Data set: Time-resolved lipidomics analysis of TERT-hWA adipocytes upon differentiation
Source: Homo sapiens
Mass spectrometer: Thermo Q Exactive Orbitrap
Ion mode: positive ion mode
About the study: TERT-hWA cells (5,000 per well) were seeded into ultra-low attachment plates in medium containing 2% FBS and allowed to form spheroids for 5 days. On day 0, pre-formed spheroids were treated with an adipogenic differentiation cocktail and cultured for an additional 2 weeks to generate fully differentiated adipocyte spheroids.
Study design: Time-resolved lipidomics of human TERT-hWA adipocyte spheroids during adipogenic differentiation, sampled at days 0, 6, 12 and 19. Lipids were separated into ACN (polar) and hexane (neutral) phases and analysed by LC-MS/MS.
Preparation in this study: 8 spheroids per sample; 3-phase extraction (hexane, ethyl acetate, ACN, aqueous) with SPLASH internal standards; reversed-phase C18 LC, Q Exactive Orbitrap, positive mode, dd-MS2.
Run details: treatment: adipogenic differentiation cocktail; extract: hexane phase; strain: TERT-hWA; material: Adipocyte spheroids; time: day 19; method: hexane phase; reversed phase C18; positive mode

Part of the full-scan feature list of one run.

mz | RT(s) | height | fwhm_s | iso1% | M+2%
866.779 | 1146 | 6.2e4 | 11 | - | -
962.839 | 1149 | 2.6e5 | 14 | 56 | -
987.682 | 1149 | 2.5e5 | 14 | - | -
887.777 | 1149 | 1.2e5 | 11 | - | -
368.425 | 1149 | 6.9e4 | 46 | - | -
773.276 | 1149 | 6.7e4 | 13 | - | -
356.389 | 1149 | 6.4e4 | 24 | - | -
274.171 | 1151 | 9.1e4 | 347 | - | -
377.326 | 1151 | 8.7e4 | 30 | - | -
271.152 | 1151 | 7.0e4 | 307 | - | -
335.221 | 1151 | 6.3e4 | 54 | - | -
1097.648 | 1154 | 2.7e5 | 19 | - | -
262.165 | 1154 | 6.5e4 | 57 | - | -
288.180 | 1154 | 6.3e4 | 56 | - | -
890.777 | 1157 | 2.0e5 | 22 | - | -
309.227 | 1157 | 1.6e5 | 1146 | - | -
527.436 | 1157 | 1.4e5 | 1119 | - | -
388.254 | 1157 | 9.7e4 | 326 | - | -
379.251 | 1157 | 8.0e4 | 27 | - | -
513.419 | 1157 | 7.0e4 | 129 | - | -
300.217 | 1157 | 6.4e4 | 16 | - | -
577.520 | 1160 | 1.5e5 | 19 | - | -
453.398 | 1160 | 9.2e4 | 998 | - | -
283.226 | 1160 | 9.2e4 | 167 | - | -
273.139 | 1160 | 9.2e4 | 299 | - | -
269.175 | 1160 | 8.5e4 | 116 | - | -
290.284 | 1160 | 8.1e4 | 132 | - | -
700.630 | 1162 | 1.9e5 | 16 | - | -
951.640 | 1162 | 1.9e5 | 22 | - | -
1020.632 | 1162 | 1.7e5 | 24 | - | -
263.081 | 1162 | 1.1e5 | 19 | - | -
422.291 | 1162 | 8.5e4 | 27 | - | -
857.638 | 1165 | 2.4e5 | 16 | - | -
252.189 | 1165 | 1.6e5 | 1041 | - | -
777.694 | 1168 | 2.4e5 | 19 | - | -
403.233 | 1168 | 1.6e5 | 878 | - | -
571.461 | 1168 | 1.0e5 | 113 | - | -
256.175 | 1168 | 8.5e4 | 124 | - | -
1003.643 | 1170 | 1.8e5 | 13 | - | -
869.674 | 1170 | 1.8e5 | 13 | - | -
